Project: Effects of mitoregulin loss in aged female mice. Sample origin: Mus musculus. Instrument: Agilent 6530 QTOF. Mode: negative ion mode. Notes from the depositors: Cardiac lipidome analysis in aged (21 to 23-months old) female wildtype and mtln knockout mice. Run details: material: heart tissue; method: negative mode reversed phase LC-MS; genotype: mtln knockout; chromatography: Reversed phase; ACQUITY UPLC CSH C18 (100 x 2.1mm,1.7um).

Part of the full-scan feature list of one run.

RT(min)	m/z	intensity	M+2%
0.73	197.8	5.1e3	-
0.73	195.8	4.1e3	-
0.73	160.8	1.2e3	-
0.73	162.8	9.4e2	-
0.75	371.0	6.9e2	-
0.76	302.1	2.1e3	-
0.76	279.0	2.0e3	-
0.76	215.0	6.2e2	-
0.77	113.0	1.9e4	-
0.77	380.1	1.8e3	-
0.77	228.1	1.7e3	-
0.77	304.1	7.5e2	-
0.77	277.1	6.0e2	-
0.78	124.0	2.6e4	5
0.78	211.0	2.9e3	-
0.78	267.1	6.7e2	-
0.78	391.1	5.9e2	-
0.79	130.1	6.0e3	-
0.79	145.1	3.0e3	-
0.79	198.0	1.5e3	-
0.79	243.1	1.0e3	-
0.79	192.0	8.3e2	-
0.79	231.0	6.5e2	-
0.80	312.1	4.4e3	-
0.80	134.0	2.4e3	-
0.80	356.1	1.8e3	-
0.80	129.0	1.3e3	-
0.80	213.0	1.0e3	-
0.80	214.0	8.8e2	-
0.80	266.1	8.7e2	-
0.80	218.1	7.5e2	-
0.80	219.0	6.2e2	-
0.82	205.0	6.9e2	-
0.82	629.4	6.8e2	-
0.83	346.2	2.7e3	-
0.83	169.0	2.0e3	-
0.83	342.1	9.3e2	-
0.83	956.6	7.0e2	-
0.85	179.0	1.3e3	-
0.85	103.0	8.7e2	-
0.86	343.1	1.2e3	-
0.86	131.1	7.4e2	-
0.88	163.0	2.7e3	-
0.92	325.1	1.4e3	-
1.01	162.0	6.8e2	-
1.03	203.1	7.7e3	-
1.11	339.1	2.8e3	15
1.14	242.2	1.3e4	-
1.14	297.1	4.9e3	7
1.14	351.1	1.0e3	-
1.15	270.2	1.1e3	-
1.15	379.1	9.3e2	-
1.15	261.1	7.6e2	-
1.15	469.4	7.5e2	-
1.21	293.2	4.1e3	-
1.21	365.1	2.2e3	21
1.22	459.2	4.1e4	4
1.22	377.3	6.8e2	-
1.23	449.2	8.0e3	-
1.23	451.2	2.8e3	11
1.23	475.2	1.7e3	-
1.23	309.2	1.6e3	-
1.24	294.2	7.8e2	-
1.26	431.2	7.6e2	-
1.27	265.1	3.1e3	-
1.27	297.1	2.0e3	-
1.28	213.1	7.0e2	-
1.37	349.2	6.6e2	-
1.43	293.1	4.4e3	-
1.46	311.2	3.0e3	-
1.46	239.2	9.2e2	-
1.47	363.2	7.4e2	-
1.49	549.3	1.2e3	-
1.49	312.2	7.3e2	-
1.50	239.2	8.6e2	-
1.53	315.3	8.0e2	-
1.61	126.9	9.8e3	-
1.65	481.4	1.6e3	-
1.67	498.4	1.0e3	-
1.67	471.3	6.3e2	-
1.68	501.1	1.0e3	-
1.69	563.3	7.9e3	5
1.75	303.2	9.2e2	-
1.78	325.2	1.1e3	-
1.80	612.3	3.0e3	11
1.82	524.3	2.1e3	-
1.84	271.2	9.0e2	-
1.88	316.7	1.0e3	-
1.93	588.3	1.4e3	-
1.95	564.3	4.0e3	-
1.99	565.3	1.2e3	-
2.01	552.3	1.0e3	-
2.31	648.3	6.1e2	-
2.34	585.3	1.0e4	8
2.34	621.3	1.1e3	-
2.38	540.3	3.7e4	4
2.44	347.2	1.7e4	9
2.44	301.2	1.8e3	-
2.46	452.3	1.5e3	-
2.57	573.4	7.8e3	6
2.57	299.3	9.1e2	-
2.58	485.3	9.4e3	6
2.58	566.3	2.6e3	-
2.63	567.3	7.8e2	-
2.76	281.3	1.1e3	-
2.76	470.3	7.3e2	-
2.81	473.3	7.7e3	5
2.88	390.3	6.7e2	-
2.96	554.3	7.0e2	-
3.08	461.3	1.1e3	-
3.11	126.9	4.5e3	-
3.36	301.2	2.1e3	-
3.42	489.3	9.3e2	-
3.49	568.4	7.0e4	4
3.49	277.2	1.2e3	-
3.49	1091.7	9.4e2	-
3.59	480.3	3.8e3	-
3.62	370.3	7.0e2	-
3.64	449.3	6.4e2	-
3.66	227.2	3.4e3	-
3.68	681.3	5.2e3	8
3.68	698.3	9.0e2	-
3.68	863.5	6.0e2	-
3.70	671.3	7.5e2	-
3.74	341.3	2.2e3	-
3.78	655.4	1.3e3	-
3.79	327.2	2.9e4	3
3.79	475.3	7.4e3	6
3.79	667.3	1.6e3	-
3.81	283.2	6.4e2	-
3.84	375.2	6.7e3	16
3.85	253.2	1.8e3	-
3.86	465.3	1.8e3	-
3.88	375.3	3.1e3	-
3.90	365.2	7.6e2	-
3.91	464.3	1.6e3	-
3.91	667.5	1.3e3	-
3.93	303.2	1.8e4	2
3.96	711.4	6.3e2	-
4.03	279.2	2.7e4	2
4.04	329.2	5.2e3	21
4.04	242.2	1.2e3	-
4.05	507.3	6.7e2	-
4.07	299.3	6.5e2	-
4.10	709.3	2.3e3	-
4.10	463.3	7.4e2	-
4.11	359.2	2.2e3	18
4.16	643.3	5.2e3	9
4.17	242.2	1.2e3	-
4.17	459.2	6.5e2	-
4.19	419.2	2.8e4	6
4.19	1091.5	6.8e2	-
4.23	372.3	8.9e2	-
4.23	305.2	7.8e2	-
4.25	669.3	4.1e3	11
4.36	449.2	1.2e3	-
4.36	481.2	6.7e2	-
4.37	419.2	1.4e4	-
4.38	739.4	2.1e3	-
4.38	384.3	1.1e3	-
4.39	465.3	3.0e4	9
4.39	477.3	1.1e3	-
4.39	533.3	8.2e2	-
4.39	657.5	8.2e2	-
4.41	505.3	1.4e3	-
4.41	447.3	1.2e3	-
4.41	305.2	6.7e2	-
4.41	367.2	6.2e2	-
4.42	255.2	4.0e4	2
4.42	377.3	5.2e3	9
4.42	511.5	1.4e3	-
4.42	113.0	1.2e3	-
4.43	311.2	1.6e3	-
4.43	301.2	1.2e3	-
4.43	540.3	1.1e3	-
4.43	339.2	1.0e3	-
4.44	331.3	2.8e3	-
4.44	325.2	1.5e3	26
4.44	124.0	1.0e3	-
4.44	297.2	7.0e2	-
4.44	587.5	6.0e2	-
4.45	613.5	2.3e3	-
4.45	459.2	8.0e2	-
4.45	669.4	6.0e2	-
4.49	739.4	1.9e3	-
4.49	674.5	6.0e2	-
4.51	281.2	2.6e4	2
4.51	395.3	1.5e3	-
4.51	1075.5	1.4e3	-
4.51	875.5	6.2e2	-
4.52	479.3	4.1e3	14
4.54	639.6	2.6e3	-
4.54	524.3	1.2e3	-
4.55	126.9	2.0e4	-
4.55	723.6	3.5e3	11
4.55	393.3	3.1e3	-
4.55	722.6	7.1e2	-
4.56	403.3	5.6e3	-
4.60	492.3	6.8e2	-
4.64	519.2	9.5e2	-
